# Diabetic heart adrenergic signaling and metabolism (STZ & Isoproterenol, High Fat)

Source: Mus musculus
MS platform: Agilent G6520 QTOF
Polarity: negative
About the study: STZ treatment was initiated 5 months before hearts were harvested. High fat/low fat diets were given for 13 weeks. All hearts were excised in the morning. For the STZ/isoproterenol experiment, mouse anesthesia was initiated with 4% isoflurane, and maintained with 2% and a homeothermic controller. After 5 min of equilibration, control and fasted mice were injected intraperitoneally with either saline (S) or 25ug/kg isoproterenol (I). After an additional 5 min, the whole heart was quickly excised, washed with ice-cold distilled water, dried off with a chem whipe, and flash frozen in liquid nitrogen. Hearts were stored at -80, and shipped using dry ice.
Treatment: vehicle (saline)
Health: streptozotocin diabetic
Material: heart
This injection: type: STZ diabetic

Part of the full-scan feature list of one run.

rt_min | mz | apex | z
10.00 | 520.248 | 8.9e2 | -
10.00 | 233.993 | 8.5e2 | -
10.02 | 258.836 | 3.4e3 | -
10.02 | 210.976 | 1.0e3 | -
10.04 | 113.028 | 3.4e3 | -
10.04 | 176.034 | 3.2e3 | -
10.04 | 250.821 | 1.7e3 | -
10.04 | 260.832 | 1.5e3 | -
10.04 | 314.798 | 8.4e2 | -
10.05 | 190.991 | 1.4e3 | -
10.05 | 844.510 | 8.1e2 | -
10.07 | 188.993 | 3.4e3 | -
10.07 | 154.933 | 1.1e3 | -
10.07 | 174.911 | 8.2e2 | -
10.08 | 256.839 | 3.2e3 | -
10.08 | 239.911 | 8.6e2 | -
10.10 | 114.013 | 2.5e3 | -
10.12 | 316.792 | 1.2e3 | -
10.12 | 223.030 | 1.2e3 | -
10.12 | 132.911 | 1.1e3 | -
10.12 | 636.189 | 8.1e2 | -
10.13 | 212.010 | 3.1e3 | -
10.15 | 248.825 | 1.6e3 | -
10.15 | 252.819 | 1.1e3 | -
10.15 | 890.512 | 9.3e2 | -
10.17 | 635.185 | 1.2e3 | -
10.17 | 152.928 | 1.1e3 | -
10.17 | 130.078 | 8.1e2 | -
10.18 | 248.960 | 1.1e3 | -
10.18 | 359.821 | 9.9e2 | -
10.20 | 110.065 | 1.1e3 | -
10.20 | 821.457 | 8.5e2 | -
10.22 | 250.822 | 1.9e3 | -
10.22 | 959.941 | 1.7e3 | -
10.22 | 274.041 | 1.1e3 | -
10.22 | 239.914 | 9.5e2 | -
10.23 | 235.027 | 4.5e3 | -
10.23 | 421.209 | 2.3e3 | 1
10.23 | 761.507 | 1.6e3 | -
10.23 | 502.615 | 1.1e3 | -
10.25 | 967.479 | 1.4e3 | 1
10.25 | 345.073 | 1.2e3 | -
10.27 | 181.999 | 4.4e3 | -
10.27 | 360.110 | 1.9e3 | -
10.27 | 355.826 | 1.2e3 | -
10.27 | 415.782 | 1.0e3 | -
10.27 | 988.444 | 8.6e2 | -
10.28 | 136.884 | 1.8e3 | -
10.28 | 194.896 | 8.2e2 | -
10.32 | 441.115 | 4.2e3 | 1
10.32 | 357.824 | 1.9e3 | -
10.32 | 912.528 | 1.4e3 | 1
10.32 | 703.466 | 1.4e3 | 1
10.32 | 367.228 | 1.1e3 | 1
10.32 | 969.474 | 8.2e2 | -
10.33 | 325.018 | 1.3e3 | -
10.33 | 198.947 | 1.0e3 | -
10.33 | 96.915 | 9.1e2 | -
10.35 | 790.498 | 1.6e3 | -
10.35 | 560.570 | 1.5e3 | -
10.35 | 985.448 | 1.0e3 | -
10.35 | 991.925 | 8.9e2 | -
10.35 | 137.027 | 8.3e2 | -
10.37 | 209.013 | 2.6e3 | -
10.37 | 328.741 | 2.3e3 | -
10.37 | 208.923 | 2.0e3 | -
10.37 | 444.656 | 2.0e3 | -
10.37 | 135.022 | 1.5e3 | -
10.37 | 446.653 | 1.4e3 | -
10.37 | 500.616 | 1.4e3 | -
10.37 | 324.748 | 1.3e3 | 3
10.37 | 249.026 | 1.2e3 | -
10.37 | 318.095 | 9.7e2 | -
10.37 | 850.490 | 9.2e2 | -
10.37 | 257.913 | 8.1e2 | -
10.38 | 247.030 | 2.7e3 | -
10.38 | 818.540 | 1.9e3 | 1
10.38 | 210.831 | 1.8e3 | -
10.38 | 504.611 | 1.6e3 | -
10.38 | 146.054 | 1.3e3 | -
10.38 | 1044.398 | 1.2e3 | 1
10.38 | 345.078 | 1.1e3 | -
10.38 | 217.019 | 1.1e3 | -
10.38 | 386.701 | 1.0e3 | -
10.38 | 440.661 | 8.7e2 | -
10.40 | 152.875 | 4.6e3 | -
10.40 | 150.878 | 4.4e3 | -
10.40 | 911.525 | 4.4e3 | -
10.40 | 702.454 | 3.9e3 | -
10.40 | 336.078 | 3.6e3 | 1
10.40 | 928.490 | 2.6e3 | 1
10.40 | 326.745 | 2.5e3 | -
10.40 | 442.659 | 1.8e3 | -
10.40 | 984.448 | 1.7e3 | -
10.40 | 208.834 | 1.4e3 | -
10.40 | 187.099 | 1.2e3 | -
10.40 | 751.509 | 1.0e3 | -
10.40 | 649.435 | 9.4e2 | -
10.40 | 152.925 | 8.6e2 | -
10.42 | 272.782 | 2.2e3 | -
10.42 | 312.894 | 2.0e3 | -
10.42 | 502.613 | 1.9e3 | -
10.42 | 846.461 | 1.2e3 | -
10.42 | 558.572 | 1.2e3 | -
10.42 | 765.531 | 1.1e3 | -
10.42 | 268.080 | 1.0e3 | -
10.42 | 330.907 | 1.0e3 | -
10.42 | 330.740 | 9.8e2 | -
10.42 | 212.830 | 9.7e2 | -
10.42 | 160.832 | 9.1e2 | -
10.42 | 564.565 | 8.8e2 | -
10.43 | 134.888 | 4.5e3 | -
10.43 | 258.908 | 3.0e3 | -
10.43 | 154.872 | 2.0e3 | -
10.43 | 202.097 | 1.8e3 | -
10.43 | 986.446 | 1.7e3 | 1
10.43 | 232.913 | 1.7e3 | -
10.43 | 562.568 | 1.4e3 | -
10.43 | 217.104 | 1.1e3 | -
10.43 | 314.890 | 8.5e2 | -
10.45 | 926.490 | 3.4e3 | 1
10.45 | 304.083 | 2.6e3 | -
10.45 | 195.033 | 2.3e3 | -
10.45 | 245.101 | 2.2e3 | -
10.45 | 820.441 | 1.9e3 | 1
10.45 | 469.084 | 1.4e3 | -
10.45 | 160.051 | 1.1e3 | -
10.45 | 162.830 | 1.1e3 | -
10.45 | 703.169 | 1.0e3 | -
10.45 | 749.472 | 1.0e3 | -
10.45 | 1044.406 | 9.5e2 | -
10.45 | 395.085 | 9.3e2 | -
10.45 | 384.703 | 8.9e2 | -
10.47 | 254.023 | 2.6e3 | -
10.47 | 283.056 | 2.1e3 | -
10.47 | 253.037 | 1.9e3 | -
10.47 | 225.075 | 1.2e3 | -
10.47 | 656.558 | 8.6e2 | -
10.47 | 847.479 | 8.6e2 | -
10.48 | 1007.535 | 2.0e3 | 1
10.48 | 269.966 | 1.3e3 | -
10.50 | 260.831 | 1.0e3 | -
10.52 | 258.835 | 3.1e3 | -
10.52 | 197.797 | 1.1e3 | -
10.52 | 231.056 | 9.5e2 | -
10.52 | 282.237 | 8.3e2 | -
10.53 | 256.838 | 3.4e3 | -
10.53 | 198.882 | 3.3e3 | -
10.53 | 200.878 | 2.3e3 | -
10.53 | 316.792 | 1.2e3 | -
10.53 | 314.794 | 1.1e3 | -
10.53 | 298.827 | 9.6e2 | -
10.53 | 420.757 | 8.6e2 | -
10.55 | 344.834 | 1.5e3 | -
10.55 | 167.033 | 1.5e3 | -
10.55 | 180.994 | 1.2e3 | -
10.55 | 182.914 | 1.1e3 | -
10.55 | 260.833 | 9.7e2 | -
10.55 | 404.791 | 8.4e2 | -
10.57 | 248.882 | 1.8e3 | -
10.57 | 306.841 | 1.6e3 | -
10.57 | 162.951 | 1.3e3 | -
10.57 | 412.800 | 1.1e3 | -
10.57 | 346.830 | 1.0e3 | -
10.57 | 937.980 | 8.3e2 | -
10.58 | 180.917 | 3.1e3 | -
10.58 | 238.873 | 2.6e3 | -
10.58 | 286.877 | 2.5e3 | -
10.58 | 352.847 | 1.9e3 | -
10.58 | 240.870 | 1.8e3 | -
10.58 | 362.800 | 1.4e3 | -
10.58 | 214.943 | 1.3e3 | -
10.58 | 400.851 | 1.2e3 | -
10.58 | 232.989 | 1.1e3 | -
10.58 | 410.804 | 1.1e3 | -
10.58 | 166.942 | 1.1e3 | -
10.58 | 164.969 | 1.0e3 | -
10.58 | 450.796 | 9.5e2 | -
10.60 | 228.920 | 3.1e3 | -
10.60 | 294.890 | 2.1e3 | -
10.60 | 236.017 | 1.4e3 | -
10.60 | 392.840 | 1.2e3 | -
10.60 | 334.882 | 1.1e3 | -
10.60 | 256.950 | 1.0e3 | -
10.60 | 288.876 | 8.4e2 | -
10.60 | 233.030 | 8.3e2 | -
10.62 | 216.960 | 3.0e3 | -
10.62 | 304.843 | 2.4e3 | -
10.62 | 288.872 | 1.0e3 | -
10.63 | 206.985 | 1.2e3 | -
10.63 | 280.967 | 9.4e2 | -
10.63 | 274.916 | 8.8e2 | -
10.63 | 326.045 | 8.5e2 | -
10.63 | 140.004 | 8.4e2 | -
10.65 | 150.990 | 3.3e3 | -
10.65 | 190.984 | 2.1e3 | -
10.65 | 172.013 | 1.4e3 | -
10.67 | 208.950 | 2.1e3 | -
10.67 | 143.044 | 1.7e3 | -
10.67 | 236.014 | 1.3e3 | -
10.67 | 313.038 | 1.2e3 | -
10.67 | 306.989 | 1.2e3 | -
10.67 | 144.960 | 1.2e3 | -
10.68 | 293.020 | 4.4e3 | -
10.68 | 271.992 | 1.6e3 | -
10.68 | 790.497 | 1.3e3 | -
10.68 | 206.982 | 1.3e3 | -
10.68 | 397.055 | 1.3e3 | -
10.68 | 296.829 | 1.0e3 | -
10.68 | 72.988 | 8.4e2 | -
10.70 | 168.956 | 2.2e3 | -
10.70 | 130.044 | 1.6e3 | -
10.70 | 168.997 | 1.1e3 | -
10.70 | 396.060 | 8.2e2 | -
10.71 | 168.954 | 2.5e3 | -
10.71 | 364.798 | 1.1e3 | -
10.71 | 214.946 | 9.9e2 | -
10.71 | 170.954 | 8.1e2 | -
10.73 | 215.043 | 3.1e3 | -
10.73 | 190.039 | 1.7e3 | -
10.75 | 181.040 | 4.3e3 | 1
10.75 | 270.960 | 1.5e3 | -
10.75 | 185.032 | 1.3e3 | -
10.75 | 125.011 | 1.2e3 | -
10.76 | 268.073 | 1.0e3 | -
10.78 | 1024.008 | 1.2e3 | -
10.78 | 135.037 | 1.0e3 | -
10.78 | 216.045 | 9.3e2 | -
10.80 | 286.048 | 3.5e3 | -
10.80 | 279.054 | 2.3e3 | -
10.80 | 306.837 | 1.3e3 | -
10.80 | 262.859 | 9.3e2 | -
10.80 | 134.038 | 9.0e2 | -
10.81 | 383.099 | 2.3e3 | 1
10.81 | 137.027 | 1.3e3 | -
10.81 | 248.959 | 9.1e2 | -
10.83 | 99.002 | 1.4e3 | -
10.83 | 204.903 | 1.0e3 | -
10.83 | 204.957 | 8.9e2 | -
10.83 | 346.829 | 8.3e2 | -
10.85 | 302.041 | 2.2e3 | -
10.85 | 176.973 | 1.6e3 | -
10.85 | 302.120 | 1.5e3 | -
10.85 | 167.033 | 1.1e3 | -
10.86 | 258.069 | 1.7e3 | -
10.86 | 819.547 | 1.1e3 | -
10.86 | 801.442 | 8.4e2 | -
10.88 | 126.006 | 1.4e3 | -
10.90 | 160.052 | 3.3e3 | -
10.90 | 405.141 | 1.4e3 | -
10.90 | 416.117 | 1.1e3 | -
10.90 | 469.081 | 1.1e3 | -
10.90 | 879.562 | 8.8e2 | 1
10.91 | 74.020 | 1.7e3 | -
10.91 | 216.075 | 1.5e3 | -
10.91 | 164.968 | 1.4e3 | -
10.91 | 198.951 | 1.1e3 | -
10.91 | 233.029 | 8.2e2 | -
10.93 | 256.223 | 1.3e3 | -
10.93 | 896.562 | 1.2e3 | -
10.93 | 168.068 | 9.2e2 | -
10.93 | 327.217 | 9.0e2 | -
10.95 | 355.984 | 1.3e3 | -
10.95 | 144.021 | 1.2e3 | -
10.95 | 632.229 | 1.2e3 | -
10.95 | 357.980 | 8.6e2 | -
10.95 | 368.016 | 8.3e2 | -
10.96 | 315.110 | 2.3e3 | -
10.96 | 116.028 | 1.6e3 | -
10.96 | 300.028 | 1.6e3 | -
10.96 | 357.985 | 1.2e3 | -
10.96 | 1051.658 | 1.1e3 | 1
10.96 | 303.053 | 1.0e3 | -
10.96 | 784.460 | 9.7e2 | 1
10.96 | 377.969 | 9.3e2 | -
10.96 | 516.133 | 8.7e2 | -
10.96 | 282.239 | 8.5e2 | -
10.96 | 257.064 | 8.3e2 | -
10.98 | 225.081 | 3.1e3 | -
10.98 | 304.052 | 2.1e3 | 1
10.98 | 459.175 | 2.0e3 | 1
10.98 | 320.012 | 1.9e3 | -
10.98 | 400.038 | 1.9e3 | -
10.98 | 679.248 | 1.6e3 | 1
10.98 | 558.341 | 1.5e3 | 1
10.98 | 373.110 | 1.2e3 | -
10.98 | 355.990 | 1.2e3 | -
10.98 | 609.119 | 1.2e3 | -
10.98 | 176.036 | 1.0e3 | -
10.98 | 517.137 | 9.4e2 | -
10.98 | 391.964 | 8.5e2 | -
10.98 | 425.973 | 8.1e2 | -
11.00 | 298.029 | 4.4e3 | -
11.00 | 334.005 | 2.4e3 | -
11.00 | 262.055 | 2.3e3 | -
11.00 | 459.180 | 2.2e3 | 1
11.00 | 336.001 | 1.7e3 | -
11.00 | 172.068 | 1.3e3 | -
11.00 | 547.157 | 8.2e2 | -
11.00 | 365.089 | 8.1e2 | -
11.01 | 451.160 | 2.0e3 | -
11.01 | 138.009 | 1.4e3 | -
11.03 | 536.188 | 1.4e3 | -
11.05 | 239.102 | 3.2e3 | -
11.06 | 217.107 | 3.3e3 | -
11.06 | 198.947 | 8.1e2 | -
11.08 | 413.067 | 1.2e3 | -
11.08 | 367.056 | 1.1e3 | -
11.10 | 331.081 | 1.4e3 | -
11.10 | 832.541 | 8.5e2 | -
11.11 | 317.085 | 1.3e3 | -
11.13 | 701.165 | 1.9e3 | 1
11.15 | 790.503 | 1.5e3 | 1
11.15 | 443.116 | 8.9e2 | -
11.16 | 185.984 | 3.2e3 | -
11.16 | 441.112 | 1.8e3 | -
11.16 | 665.187 | 1.2e3 | -
11.16 | 190.000 | 1.2e3 | -
11.16 | 265.921 | 8.2e2 | -
11.18 | 207.964 | 2.3e3 | -
11.18 | 111.012 | 2.2e3 | -
11.18 | 187.981 | 1.3e3 | -
11.20 | 865.546 | 1.0e3 | -
11.21 | 450.076 | 9.0e2 | -
11.26 | 451.072 | 3.1e3 | 1
11.30 | 789.503 | 3.6e3 | -
11.30 | 864.543 | 1.5e3 | -
11.31 | 784.469 | 8.2e2 | -
11.33 | 469.082 | 4.4e3 | 1
11.33 | 468.086 | 1.5e3 | -
11.34 | 820.459 | 1.2e3 | -
11.34 | 405.138 | 1.1e3 | -
11.36 | 307.090 | 2.5e3 | -
11.36 | 134.887 | 2.4e3 | -
11.38 | 421.208 | 1.5e3 | -
11.39 | 699.449 | 1.6e3 | -
11.39 | 149.037 | 1.2e3 | -
11.39 | 247.036 | 9.5e2 | -
11.43 | 231.052 | 2.3e3 | -
11.43 | 233.043 | 1.1e3 | -
11.43 | 820.471 | 1.1e3 | -
11.43 | 945.471 | 9.5e2 | 1
11.43 | 443.119 | 8.7e2 | -
11.46 | 146.038 | 3.9e3 | -
11.46 | 178.049 | 1.4e3 | -
11.46 | 519.090 | 1.1e3 | -
11.46 | 136.883 | 1.1e3 | -
11.48 | 967.513 | 1.4e3 | -
11.48 | 74.019 | 1.0e3 | -
11.49 | 103.033 | 4.3e3 | -
11.49 | 219.092 | 1.0e3 | -
11.49 | 116.028 | 1.0e3 | -
11.54 | 405.141 | 1.1e3 | -
11.56 | 195.075 | 2.0e3 | -
11.58 | 888.524 | 1.8e3 | -
11.58 | 421.212 | 8.6e2 | -
11.58 | 325.016 | 8.4e2 | -
11.59 | 147.056 | 2.2e3 | -
11.59 | 820.456 | 9.8e2 | -
11.59 | 443.114 | 9.8e2 | -
11.59 | 229.998 | 8.1e2 | -
11.61 | 203.055 | 1.5e3 | -
11.63 | 203.057 | 1.4e3 | -
11.63 | 197.796 | 1.3e3 | -
11.63 | 912.533 | 1.2e3 | -
11.63 | 819.543 | 9.3e2 | -
11.63 | 701.454 | 8.2e2 | -
11.64 | 807.961 | 1.5e3 | -
11.64 | 968.512 | 9.5e2 | -
11.66 | 764.487 | 1.9e3 | -
11.66 | 943.474 | 1.5e3 | 1
11.66 | 247.029 | 1.3e3 | -
11.68 | 204.076 | 2.5e3 | -
11.68 | 907.499 | 8.7e2 | 1
11.69 | 256.842 | 8.1e2 | -
11.71 | 230.138 | 1.3e3 | -
11.71 | 189.075 | 9.6e2 | -
11.74 | 195.800 | 9.4e2 | -
11.76 | 132.926 | 1.1e3 | -
11.83 | 208.972 | 1.3e3 | -
11.83 | 110.065 | 9.0e2 | -
11.83 | 195.798 | 8.7e2 | -
11.84 | 172.997 | 3.5e3 | -
11.84 | 283.045 | 1.0e3 | -
11.84 | 180.938 | 8.6e2 | -
11.86 | 325.020 | 1.1e3 | -
11.88 | 188.969 | 1.9e3 | -
11.93 | 280.223 | 1.4e3 | -
11.96 | 262.861 | 1.3e3 | -
11.96 | 282.238 | 1.0e3 | -
11.97 | 204.902 | 3.9e3 | -
11.97 | 180.933 | 8.6e2 | -
12.02 | 172.947 | 2.6e3 | -
12.02 | 968.511 | 8.4e2 | 1
12.04 | 154.934 | 1.5e3 | -
12.04 | 180.941 | 1.2e3 | -
12.04 | 196.895 | 1.0e3 | -
12.06 | 699.449 | 8.7e2 | -
12.11 | 179.045 | 1.4e3 | -
12.12 | 635.184 | 1.1e3 | -
